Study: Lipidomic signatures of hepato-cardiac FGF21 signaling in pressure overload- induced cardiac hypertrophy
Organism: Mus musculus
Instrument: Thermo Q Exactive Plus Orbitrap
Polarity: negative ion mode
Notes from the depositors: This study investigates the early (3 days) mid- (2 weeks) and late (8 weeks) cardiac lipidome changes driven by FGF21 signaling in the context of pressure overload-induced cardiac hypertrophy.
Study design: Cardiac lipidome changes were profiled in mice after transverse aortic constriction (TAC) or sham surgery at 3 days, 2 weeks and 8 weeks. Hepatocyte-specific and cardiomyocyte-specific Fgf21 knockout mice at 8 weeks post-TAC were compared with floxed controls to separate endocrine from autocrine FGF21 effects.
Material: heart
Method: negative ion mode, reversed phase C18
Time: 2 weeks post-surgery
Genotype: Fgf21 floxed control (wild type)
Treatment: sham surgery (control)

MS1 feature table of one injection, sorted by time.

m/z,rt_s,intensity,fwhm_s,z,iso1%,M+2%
505.0118,786,7.4e4,245,-,-,-
867.5961,786,7.3e4,11,-,-,-
535.0221,786,6.9e4,68,-,-,-
255.0262,786,6.8e4,138,-,-,-
1381.8584,786,2.9e5,4,1,96,-
387.0269,786,1.2e5,107,-,-,-
216.9924,786,6.9e4,183,-,-,-
473.2830,787,1.6e5,31,-,-,-
896.6401,787,1.3e5,6,1,49,-
238.9946,787,7.7e4,107,-,-,-
653.5483,788,3.5e5,4,1,42,-
1355.8424,788,3.0e5,4,1,75,-
704.5453,788,2.3e5,4,-,-,-
757.6270,788,2.1e5,6,1,42,-
850.5616,788,2.1e5,28,-,-,-
894.4974,788,1.7e5,4,-,-,-
920.6405,788,1.7e5,6,1,77,-
852.6582,788,1.7e5,4,-,-,-
834.6356,788,1.7e5,7,1,53,-
943.5009,788,1.6e5,4,1,63,-
804.5931,788,1.5e5,3,1,59,-
766.5405,788,1.3e5,16,1,53,-
855.5959,788,6.9e4,26,-,-,-
543.0468,788,6.9e4,240,-,-,-
401.0427,788,6.8e4,10,-,-,-
966.5750,789,3.4e5,6,1,69,27
757.6139,789,3.4e5,5,1,42,-
774.5455,789,2.9e5,20,1,59,-
965.5760,789,2.3e5,6,-,-,-
807.6169,789,2.2e5,6,1,50,-
842.5926,789,2.0e5,13,1,52,-
626.5486,789,1.5e5,14,1,45,-
834.5307,789,1.2e5,27,-,-,-
298.9964,789,8.4e4,105,-,-,-
746.5143,789,7.9e4,32,-,-,-
621.0385,789,6.5e4,47,-,-,-
340.8601,789,6.4e4,5,-,-,-
919.5015,790,1.2e5,11,1,51,-
677.5458,790,1.1e5,7,-,-,-
871.4997,790,8.1e4,11,-,-,-
230.9881,790,7.3e4,10,-,-,-
625.0500,790,7.0e4,145,-,-,-
577.0123,790,6.9e4,7,-,-,-
878.5931,791,3.6e5,26,1,52,16
790.5982,791,2.9e5,7,1,54,-
754.5771,791,2.7e5,6,-,-,-
612.5576,792,2.6e5,4,-,-,-
854.5933,792,1.3e5,17,-,-,-
736.5664,792,6.6e4,4,-,-,-
297.0170,792,6.6e4,7,-,-,-
918.6611,793,3.3e5,6,1,53,-
868.6443,793,1.0e5,5,-,-,-
835.5336,793,7.3e4,26,-,-,-
336.9936,793,6.7e4,85,-,-,-
190.8874,793,6.4e4,22,-,-,-
260.9991,793,6.3e4,9,-,-,-
869.6760,794,1.6e5,7,1,61,-
816.6135,794,2.9e5,8,-,-,-
681.5258,794,2.1e5,3,-,-,-
766.5769,794,1.5e5,3,1,52,-
762.5815,794,7.7e4,4,-,-,-
904.6082,794,6.3e4,7,-,-,-
878.5014,795,3.0e5,4,1,57,-
908.6406,795,2.1e5,5,1,58,-
928.5183,795,2.0e5,4,-,-,-
791.5440,795,1.8e5,35,-,-,-
633.5584,795,1.5e5,11,-,-,-
851.5647,795,1.3e5,27,-,-,-
927.5055,795,9.8e4,4,-,-,-
381.0201,795,7.7e4,24,-,-,-
870.5640,796,3.2e5,5,1,46,-
481.3327,796,1.9e5,11,1,38,-
900.5085,796,1.7e5,5,-,-,-
349.0135,796,1.1e5,10,-,-,-
634.5616,796,1.0e5,9,-,-,-
948.4672,796,8.9e4,4,-,-,-
1263.8320,797,3.1e5,3,1,43,-
808.5852,797,2.1e5,5,1,49,-
783.6295,797,1.1e5,5,-,-,-
932.5346,797,6.7e4,4,-,-,-
661.0686,797,6.4e4,14,-,-,-
1178.7797,798,1.3e5,3,-,-,-
551.0336,798,1.1e5,130,-,-,-
866.6292,798,9.6e4,5,-,-,-
495.0288,798,9.0e4,43,-,-,-
647.0532,798,8.6e4,33,-,-,-
421.0123,798,7.9e4,102,-,-,-
557.0257,798,6.9e4,82,-,-,-
682.5999,798,6.7e4,4,-,-,-
832.5874,798,3.0e5,4,1,63,-
614.5292,798,1.9e5,3,-,-,-
765.5542,798,1.8e5,3,-,-,-
1211.7520,798,1.3e5,8,1,80,-
957.6378,798,1.0e5,7,-,-,-
505.3332,798,6.9e4,22,-,-,-
992.5912,799,8.9e4,8,-,-,-
353.0247,799,7.3e4,54,-,-,-
413.0261,799,6.9e4,67,-,-,-
612.5579,800,2.9e5,3,1,51,-
1152.7646,800,2.2e5,3,1,68,-
341.8581,800,8.3e4,8,-,-,-
413.0061,800,6.5e4,71,-,-,-
673.5746,800,2.3e5,4,1,52,-
803.6293,800,1.7e5,7,1,49,-
910.6562,800,1.3e5,14,1,66,-
724.5720,800,1.2e5,4,-,-,-
212.9974,800,9.1e4,28,-,-,-
1235.7511,800,9.0e4,10,1,74,-
854.6101,800,8.8e4,3,-,-,-
202.8564,800,7.4e4,5,-,-,-
245.0040,800,7.1e4,15,-,-,-
712.5664,801,3.5e5,5,1,37,-
732.5564,801,2.7e5,4,1,50,-
198.8636,801,1.4e5,8,-,-,-
218.9880,801,1.3e5,13,-,-,-
868.6089,801,1.1e5,11,-,-,-
215.8454,801,1.0e5,6,-,-,-
201.8582,802,3.0e5,13,-,-,-
802.4715,802,1.4e5,3,-,-,-
851.4749,802,1.4e5,4,-,-,-
259.9011,802,1.2e5,7,-,-,-
161.9124,802,8.0e4,7,-,-,-
243.9530,802,6.8e4,5,-,-,-
219.8323,803,9.1e4,5,-,-,-
814.6429,803,3.1e5,4,1,50,-
212.9102,803,2.4e5,9,-,-,-
928.6210,803,2.0e5,3,-,-,-
953.5225,803,1.2e5,11,1,56,-
770.5737,803,8.5e4,6,-,-,-
445.0320,803,6.3e4,21,-,-,-
676.5895,804,2.8e5,4,1,48,-
459.3275,804,8.1e4,24,-,-,-
417.0174,804,8.0e4,160,-,-,-
159.0650,804,6.9e4,15,-,-,-
872.6401,806,3.2e5,9,1,60,-
819.6613,806,2.6e5,4,1,50,-
828.4867,806,2.3e5,6,1,46,-
868.6447,806,2.3e5,5,1,38,-
877.4901,806,2.2e5,4,-,-,-
718.5617,806,2.0e5,4,-,-,-
640.5451,806,1.7e5,4,-,-,-
894.6613,806,1.6e5,7,1,51,-
638.5736,806,9.2e4,4,-,-,-
876.4915,806,7.9e4,3,-,-,-
880.6080,806,7.9e4,10,1,54,-
287.0127,806,6.9e4,8,-,-,-
563.0336,806,6.7e4,16,-,-,-
641.0450,806,6.6e4,7,-,-,-
960.6707,806,3.4e5,5,1,65,-
774.5820,806,2.7e5,3,1,37,-
762.6028,806,1.7e5,7,1,43,-
212.9974,806,9.1e4,6,-,-,-
696.5074,806,8.6e4,27,-,-,-
1005.6066,807,3.1e5,5,-,-,-
925.6636,807,2.9e5,4,1,41,-
927.5064,807,2.4e5,5,1,49,-
1016.7261,807,1.1e5,3,-,-,-
248.9992,807,8.0e4,44,-,-,-
230.9873,807,7.9e4,29,-,-,-
781.5847,808,3.4e5,4,-,-,-
847.6474,808,3.2e5,5,-,-,-
808.5869,808,2.6e5,3,-,-,-
704.5610,808,2.6e5,5,1,52,-
874.6659,808,2.4e5,6,1,62,-
830.6091,808,2.1e5,7,-,-,-
822.6039,808,1.6e5,6,1,61,-
677.5454,808,8.3e4,7,-,-,-
605.0439,808,6.9e4,35,-,-,-
315.0277,808,6.3e4,16,-,-,-
904.5158,809,2.1e5,7,-,-,-
367.0205,809,7.6e4,94,-,-,-
790.5971,809,6.3e4,9,-,-,-
899.6474,810,3.5e5,6,1,44,-
784.5880,810,1.4e5,13,1,54,-
871.6648,810,8.3e4,4,-,-,-
224.9956,810,7.3e4,189,-,-,-
591.0282,810,7.2e4,21,-,-,-
870.6613,811,7.7e4,9,-,-,-
422.3285,811,6.3e4,17,-,-,-
844.6435,812,2.9e5,9,-,-,-
849.6550,812,2.0e5,6,1,38,-
209.0037,812,1.2e5,166,-,-,-
423.0082,812,9.9e4,85,-,-,-
477.0184,812,7.3e4,184,-,-,-
236.9790,812,7.1e4,19,-,-,-
180.9908,812,6.8e4,176,-,-,-
509.0244,812,6.7e4,47,-,-,-
643.0410,812,6.5e4,72,-,-,-
686.5769,813,2.9e5,3,-,-,-
1048.7396,813,1.5e5,3,1,42,-
353.0049,813,1.1e5,16,-,-,-
465.0182,813,1.1e5,109,-,-,-
176.9971,813,1.0e5,66,-,-,-
433.0122,813,1.0e5,71,-,-,-
501.0364,813,9.5e4,165,-,-,-
497.0249,813,9.2e4,63,-,-,-
918.6241,813,8.3e4,13,-,-,-
485.0249,813,7.5e4,71,-,-,-
255.0262,813,7.5e4,68,-,-,-
295.0015,813,7.2e4,47,-,-,-
503.0158,813,6.8e4,75,-,-,-
854.5023,814,2.4e5,3,1,75,-
1009.5702,814,1.4e5,4,1,59,-
469.0297,814,1.1e5,194,-,-,-
928.6285,814,8.9e4,7,-,-,-
245.0041,814,8.5e4,4,-,-,-
800.6190,814,8.5e4,5,-,-,-
427.0215,814,8.3e4,56,-,-,-
481.0129,814,7.5e4,52,-,-,-
850.6106,814,7.4e4,6,-,-,-
271.0014,814,7.4e4,84,-,-,-
301.0121,814,6.8e4,76,-,-,-
547.0585,814,6.5e4,48,-,-,-
883.6928,814,1.9e5,4,1,69,-
259.0011,814,1.6e5,79,-,-,-
929.5216,814,1.1e5,4,-,-,-
974.6170,814,1.0e5,9,1,81,-
902.5066,814,8.5e4,4,-,-,-
877.6294,814,8.2e4,7,-,-,-
367.0043,814,7.4e4,31,-,-,-
1008.5715,814,7.0e4,5,-,-,-
581.0244,814,6.8e4,50,-,-,-
399.0104,814,6.7e4,15,-,-,-
1187.7523,815,3.6e5,10,1,61,29
872.6181,815,3.1e5,4,1,69,-
816.5932,815,3.1e5,4,1,49,-
903.5067,815,2.4e5,5,-,-,-
870.6247,815,1.5e5,19,-,-,-
451.0393,815,9.2e4,175,-,-,-
358.9956,815,8.8e4,119,-,-,-
513.0190,815,7.3e4,24,-,-,-
769.6239,816,2.4e5,4,1,48,-
832.6105,816,2.2e5,10,-,-,-
383.0156,816,1.1e5,55,-,-,-
792.5929,816,7.9e4,3,-,-,-
822.6043,816,7.6e4,3,-,-,-
623.0544,816,6.6e4,15,-,-,-
569.0244,816,6.4e4,95,-,-,-
702.5723,816,1.5e5,3,-,-,-
816.5507,816,1.1e5,3,-,-,-
577.0322,816,8.0e4,20,-,-,-
743.6088,817,2.6e5,5,1,50,-
971.6536,817,2.3e5,6,-,-,-
936.6718,817,1.4e5,7,1,56,-
1213.7673,817,8.5e4,8,1,104,-
926.6675,817,6.6e4,4,-,-,-
431.0330,817,6.3e4,9,-,-,-
1007.6081,818,1.3e5,7,1,36,-
871.6275,818,8.6e4,18,-,-,-
204.9887,818,8.4e4,81,-,-,-
190.9928,818,6.4e4,293,-,-,-
910.6561,819,1.7e5,6,1,55,-
218.9881,819,1.5e5,71,-,-,-
356.9997,819,1.0e5,62,-,-,-
431.0163,819,9.0e4,64,-,-,-
212.9972,819,8.9e4,13,-,-,-
332.9986,819,8.1e4,246,-,-,-
567.0283,819,7.7e4,39,-,-,-
264.9911,819,7.6e4,81,-,-,-
417.0173,819,7.3e4,88,-,-,-
581.0440,819,6.9e4,14,-,-,-
433.0486,819,6.8e4,33,-,-,-
418.9968,819,6.7e4,12,-,-,-
851.5645,819,6.6e4,33,-,-,-
355.0205,820,1.6e5,94,-,-,-
830.6099,820,1.5e5,4,-,-,-
200.9973,820,1.5e5,90,-,-,-
782.6092,820,1.5e5,4,-,-,-
276.9917,820,9.3e4,78,-,-,-
152.9957,820,9.2e4,53,-,-,-
511.0401,820,8.9e4,185,-,-,-
262.9953,820,8.7e4,58,-,-,-
601.0310,820,8.7e4,94,-,-,-
230.9883,820,8.5e4,32,-,-,-
467.0144,820,8.3e4,45,-,-,-
565.0492,820,7.8e4,50,-,-,-
599.0351,820,7.7e4,45,-,-,-
675.0472,820,7.7e4,72,-,-,-
541.0313,820,6.5e4,95,-,-,-
537.0180,820,6.4e4,50,-,-,-
563.0164,820,6.4e4,10,-,-,-
481.0301,820,6.4e4,30,-,-,-
258.9009,821,3.3e5,10,-,-,-
921.5175,821,2.9e5,4,1,40,-
872.5125,821,2.8e5,4,1,64,-
670.6003,821,2.1e5,5,1,48,-
920.5186,821,1.5e5,4,-,-,-
894.6247,821,1.3e5,7,1,44,-
727.5850,821,1.2e5,9,-,-,-
300.9920,821,1.1e5,57,-,-,-
463.0227,821,7.7e4,39,-,-,-
242.1761,821,7.5e4,128,-,-,-
259.9011,821,7.4e4,9,-,-,-
525.0373,821,6.6e4,8,-,-,-
201.8582,822,2.6e5,9,-,-,-
1072.7391,822,1.9e5,5,1,79,-
198.8636,822,1.2e5,9,-,-,-
335.0143,822,8.1e4,27,-,-,-
320.9984,822,7.0e4,126,-,-,-
224.9980,822,6.4e4,77,-,-,-
818.6297,823,2.2e5,4,-,-,-
682.6003,823,1.4e5,7,1,62,-
561.0374,823,8.5e4,71,-,-,-
219.0045,823,7.0e4,76,-,-,-
279.0065,823,6.3e4,8,-,-,-
680.5763,824,3.3e5,4,-,-,-
912.6719,824,3.2e5,9,-,-,-
1098.7550,824,1.3e5,4,-,-,-
759.5971,824,1.2e5,4,-,-,-
365.0249,824,7.1e4,88,-,-,-
914.6782,824,6.4e4,6,-,-,-
1383.8742,825,2.9e5,4,1,111,-
686.5773,825,2.5e5,3,-,-,-
742.5771,825,1.3e5,11,1,62,-
455.0144,825,1.1e5,66,-,-,-
162.9976,825,9.9e4,83,-,-,-
207.1383,825,9.6e4,119,-,-,-
267.0065,825,8.7e4,80,-,-,-
214.9931,825,8.5e4,33,-,-,-
483.0090,825,8.3e4,39,-,-,-
156.9798,826,3.1e5,64,-,-,-
656.5570,826,2.6e5,3,-,-,-
776.5730,826,1.9e5,3,-,-,-
618.5859,826,1.9e5,3,-,-,-
718.5095,826,1.5e5,3,-,-,-
154.9914,826,9.2e4,218,-,-,-
385.0114,826,8.4e4,160,-,-,-
238.9947,826,7.5e4,77,-,-,-
515.0155,826,7.5e4,31,-,-,-
207.0043,826,7.0e4,55,-,-,-
266.9900,826,6.9e4,36,-,-,-
319.0392,826,6.8e4,12,-,-,-
517.0315,826,6.6e4,12,-,-,-
948.6733,826,1.0e5,5,-,-,-
449.0237,826,7.7e4,123,-,-,-
173.0020,826,7.0e4,15,-,-,-
726.5819,827,2.0e5,11,-,-,-
1004.7275,827,1.4e5,3,-,-,-
243.9530,827,6.4e4,8,-,-,-
212.9102,828,2.9e5,17,-,-,-
291.0077,828,1.5e5,82,-,-,-
603.0478,828,6.5e4,26,-,-,-
212.9971,828,8.5e4,8,-,-,-
164.9957,828,7.4e4,57,-,-,-
665.0441,828,6.4e4,26,-,-,-
190.8875,828,6.3e4,82,-,-,-
1048.7393,829,1.5e5,4,1,63,-
203.9402,829,1.1e5,89,-,-,-
785.6458,830,3.3e5,6,1,50,-
862.6661,830,3.3e5,6,1,43,-
913.6639,830,3.1e5,6,1,57,15
785.6574,830,2.6e5,5,1,47,-
1074.7550,830,1.2e5,4,1,55,-
395.0155,830,8.7e4,42,-,-,-
993.6079,831,3.2e5,6,-,-,-
824.6198,831,2.3e5,6,1,67,-
782.6090,831,1.5e5,5,-,-,-
874.6560,831,2.7e5,8,1,57,20
695.5047,831,1.7e5,23,-,-,-
848.6395,831,1.5e5,8,1,58,-
626.5488,831,6.5e4,10,-,-,-
1024.7396,832,3.6e5,6,1,50,21
724.5394,832,1.5e5,12,-,-,-
669.5801,832,1.5e5,4,-,-,-
483.0457,832,7.4e4,56,-,-,-
751.5673,833,2.5e5,9,1,48,-
754.5659,833,1.6e5,4,1,46,-
186.9979,833,1.2e5,80,-,-,-
860.6188,834,2.0e5,3,1,66,-
1051.7586,834,1.2e5,5,-,-,-
1180.7962,835,2.4e5,3,1,62,-
1056.7446,835,1.2e5,4,1,88,-
206.9720,835,1.0e5,82,-,-,-
858.6248,835,1.3e5,15,1,54,-
301.9561,835,6.4e4,14,-,-,-
727.6221,836,1.2e5,3,-,-,-
757.6234,836,8.3e4,4,-,-,-
204.9396,838,2.8e5,116,-,-,-
243.8993,838,2.6e5,11,-,-,-
243.9530,838,1.6e5,12,-,-,-
215.8454,838,1.3e5,14,-,-,-
190.8584,838,1.0e5,11,-,-,-
786.6034,839,3.0e5,6,1,53,-
198.8636,839,2.6e5,12,-,-,-
244.8971,839,1.2e5,10,-,-,-
245.8948,839,1.1e5,11,-,-,-
192.8555,839,6.8e4,9,-,-,-
808.6244,840,2.8e5,5,1,51,-
701.6061,840,1.2e5,6,-,-,-
401.8814,840,1.2e5,10,1,41,-
217.8777,840,1.0e5,10,-,-,-
212.9973,840,7.8e4,11,-,-,-
244.9853,840,7.6e4,190,-,-,-
340.9410,840,7.5e4,10,-,-,-
846.6609,841,1.9e5,10,1,53,-
1050.7554,841,1.8e5,12,-,-,-
202.8564,841,1.5e5,9,-,-,-
199.8503,841,1.5e5,11,-,-,-
1055.7341,841,1.1e5,5,-,-,-
277.8750,841,7.4e4,11,-,-,-
